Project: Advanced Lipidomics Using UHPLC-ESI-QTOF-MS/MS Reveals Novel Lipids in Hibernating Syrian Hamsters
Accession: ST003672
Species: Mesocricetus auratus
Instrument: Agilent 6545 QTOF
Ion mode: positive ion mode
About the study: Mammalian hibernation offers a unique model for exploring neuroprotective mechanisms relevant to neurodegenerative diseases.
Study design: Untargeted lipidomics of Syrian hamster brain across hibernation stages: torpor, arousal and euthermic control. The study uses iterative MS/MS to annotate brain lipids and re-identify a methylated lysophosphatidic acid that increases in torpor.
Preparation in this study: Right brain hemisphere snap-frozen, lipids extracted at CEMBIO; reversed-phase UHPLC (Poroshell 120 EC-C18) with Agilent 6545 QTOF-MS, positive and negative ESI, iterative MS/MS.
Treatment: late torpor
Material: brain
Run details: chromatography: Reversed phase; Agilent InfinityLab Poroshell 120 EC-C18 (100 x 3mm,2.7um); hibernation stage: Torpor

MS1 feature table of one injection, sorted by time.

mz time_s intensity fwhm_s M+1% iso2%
893.826 1038 4.8e2 11 - -
370.432 1038 4.6e2 8 - -
528.437 1039 5.0e2 21 - -
168.149 1039 5.0e2 12 - -
227.001 1040 1.0e3 6 - -
399.022 1040 8.7e2 93 - -
413.266 1040 7.3e2 267 - -
214.982 1040 7.0e2 54 - -
186.221 1040 5.6e2 22 - -
341.397 1040 5.5e2 12 - -
344.299 1040 4.8e2 18 - -
402.234 1040 4.7e2 15 - -
392.288 1041 1.1e3 345 - -
585.444 1041 5.5e2 49 - -
142.159 1041 5.0e2 9 - -
866.799 1041 4.7e2 22 - -
370.387 1042 8.8e2 342 - -
484.384 1042 6.8e2 55 - -
270.315 1042 5.9e2 34 - -
286.961 1042 5.0e2 16 - -
226.990 1043 1.3e3 35 - -
591.023 1043 1.1e3 342 - -
989.922 1043 7.4e2 28 86 -
534.996 1043 7.3e2 314 - -
251.185 1043 7.0e2 44 - -
566.428 1043 6.9e2 41 - -
184.133 1043 6.0e2 14 - -
137.107 1043 5.0e2 26 - -
215.983 1044 6.4e2 77 - -
384.364 1044 5.8e2 7 - -
553.530 1044 5.4e2 55 - -
179.118 1044 4.9e2 16 - -
383.028 1045 7.8e2 76 - -
151.122 1045 7.5e2 60 - -
790.587 1045 5.4e2 35 - -
214.012 1045 5.3e2 11 - -
726.996 1045 4.7e2 21 - -
538.398 1045 4.5e2 14 - -
623.012 1046 7.1e2 257 - -
282.254 1046 7.0e2 13 - -
415.273 1046 6.1e2 87 - -
271.001 1046 6.0e2 9 - -
228.196 1046 5.6e2 65 - -
129.109 1047 9.4e2 85 - -
372.346 1047 6.4e2 28 - -
267.053 1047 5.4e2 29 - -
759.652 1047 4.8e2 35 - -
372.321 1048 8.9e2 118 - -
923.883 1048 5.7e2 21 - -
696.438 1048 5.2e2 79 - -
166.123 1048 5.0e2 16 - -
185.014 1049 2.6e3 343 - -
187.031 1049 7.7e2 68 - -
866.982 1049 6.6e2 164 - -
355.033 1049 6.2e2 37 - -
297.986 1049 6.2e2 56 - -
351.194 1049 5.4e2 31 - -
624.620 1049 4.9e2 26 - -
538.947 1049 4.5e2 25 - -
185.169 1050 9.3e2 43 - -
122.097 1050 7.4e2 4 - -
444.308 1050 5.8e2 24 - -
820.600 1050 5.1e2 8 - -
469.318 1050 4.8e2 8 - -
771.022 1050 4.6e2 13 - -
604.975 1051 6.2e2 22 - -
481.399 1051 5.5e2 9 - -
823.749 1051 5.5e2 73 - -
559.033 1051 5.5e2 8 - -
382.992 1051 5.1e2 20 - -
258.279 1051 4.7e2 12 - -
943.813 1051 4.6e2 4 - -
223.180 1051 4.5e2 11 - -
319.284 1052 8.5e2 126 - -
392.353 1052 5.8e2 9 - -
298.962 1052 5.7e2 52 - -
177.014 1052 5.5e2 10 - -
737.543 1052 4.6e2 33 - -
349.020 1053 5.7e2 35 - -
270.968 1053 5.6e2 11 - -
181.170 1053 5.6e2 39 - -
525.015 1053 5.3e2 55 - -
200.165 1053 5.0e2 7 - -
680.479 1053 4.9e2 11 - -
466.370 1054 7.6e2 57 - -
697.652 1054 5.6e2 15 - -
172.096 1055 6.9e2 86 - -
842.942 1055 4.7e2 11 - -
128.126 1056 1.3e3 15 - -
660.990 1056 1.1e3 335 - -
242.975 1056 8.1e2 195 - -
374.327 1056 6.1e2 44 - -
774.979 1056 5.6e2 28 - -
399.237 1056 5.3e2 19 - -
673.529 1056 4.7e2 13 - -
284.179 1056 4.5e2 7 - -
234.185 1057 1.2e3 59 - -
493.025 1057 9.2e2 337 - -
136.112 1057 5.6e2 40 - -
436.384 1057 5.2e2 7 - -
123.091 1057 5.1e2 23 - -
594.982 1058 7.2e2 198 - -
485.440 1058 6.1e2 33 - -
702.972 1058 5.4e2 53 - -
408.961 1058 5.4e2 11 - -
110.084 1059 1.1e3 45 - -
300.289 1059 6.2e2 14 - -
383.329 1059 5.6e2 13 - -
214.011 1059 5.6e2 6 - -
426.369 1059 4.9e2 13 - -
617.006 1059 4.8e2 33 - -
140.143 1060 1.1e3 349 - -
256.300 1060 6.1e2 8 - -
542.428 1060 5.5e2 19 - -
787.019 1060 5.4e2 13 - -
229.002 1060 5.3e2 7 - -
195.185 1060 4.8e2 6 - -
118.123 1061 1.2e3 245 - -
443.346 1061 8.1e2 36 - -
333.299 1061 5.4e2 54 - -
715.012 1061 5.2e2 8 - -
613.476 1061 5.2e2 18 - -
415.275 1061 5.1e2 13 - -
157.974 1061 4.8e2 20 - -
726.998 1061 4.6e2 8 - -
893.826 1061 4.6e2 10 - -
320.294 1062 5.2e2 123 - -
528.410 1062 5.0e2 26 - -
533.976 1062 4.5e2 15 - -
800.974 1063 6.3e2 300 - -
124.087 1063 5.8e2 21 - -
911.010 1063 5.7e2 12 - -
538.397 1063 5.0e2 14 - -
281.295 1063 4.6e2 16 - -
699.594 1064 5.7e2 70 - -
298.962 1064 4.8e2 6 - -
771.962 1064 4.5e2 15 - -
240.153 1065 6.4e2 104 - -
166.123 1065 6.0e2 14 - -
273.185 1065 5.7e2 34 - -
224.212 1065 5.4e2 43 - -
590.534 1065 4.5e2 18 - -
154.141 1066 9.1e2 216 - -
270.995 1066 5.6e2 20 - -
442.337 1066 4.7e2 18 - -
295.048 1067 4.7e2 13 - -
972.936 1067 4.6e2 12 - -
137.107 1067 4.6e2 13 - -
150.127 1068 5.8e2 26 - -
453.165 1068 5.2e2 21 - -
384.296 1068 5.1e2 15 - -
184.133 1068 4.9e2 33 - -
571.430 1068 4.8e2 18 - -
341.397 1068 4.7e2 20 - -
170.998 1068 4.6e2 9 - -
716.551 1069 8.8e2 346 - -
586.461 1069 6.9e2 12 - -
850.987 1069 5.9e2 5 - -
321.228 1069 5.3e2 21 - -
759.653 1069 5.1e2 14 - -
496.983 1069 4.9e2 10 - -
122.096 1069 4.9e2 23 - -
226.992 1070 9.7e2 7 - -
116.107 1070 6.4e2 57 - -
270.968 1070 5.5e2 10 - -
361.365 1070 5.4e2 46 - -
680.479 1070 4.8e2 9 - -
550.988 1070 4.7e2 7 - -
924.014 1071 9.6e2 352 - -
356.333 1071 9.5e2 229 - -
227.212 1071 6.1e2 7 - -
177.013 1071 5.8e2 10 - -
606.459 1071 5.8e2 22 - -
937.900 1071 5.7e2 14 - -
402.233 1071 5.1e2 20 - -
824.517 1071 4.6e2 18 - -
977.921 1072 1.5e3 25 81 35
389.397 1072 9.1e2 92 - -
199.187 1072 7.6e2 88 - -
689.523 1072 5.7e2 40 - -
436.269 1072 5.0e2 9 - -
604.978 1072 5.0e2 19 - -
565.967 1072 4.9e2 28 - -
378.330 1072 4.7e2 12 - -
956.941 1072 4.5e2 8 - -
829.004 1073 6.0e2 14 - -
484.411 1073 5.7e2 38 - -
494.565 1073 5.7e2 30 - -
553.530 1073 5.5e2 7 - -
226.989 1074 1.2e3 17 - -
558.437 1074 7.1e2 153 - -
477.031 1074 7.0e2 147 - -
144.102 1074 5.8e2 23 - -
936.894 1075 6.9e2 26 - -
179.035 1075 6.2e2 10 - -
187.031 1075 5.8e2 5 - -
466.369 1075 5.7e2 18 - -
142.158 1075 5.3e2 27 - -
696.438 1075 4.9e2 24 - -
826.964 1075 4.6e2 5 - -
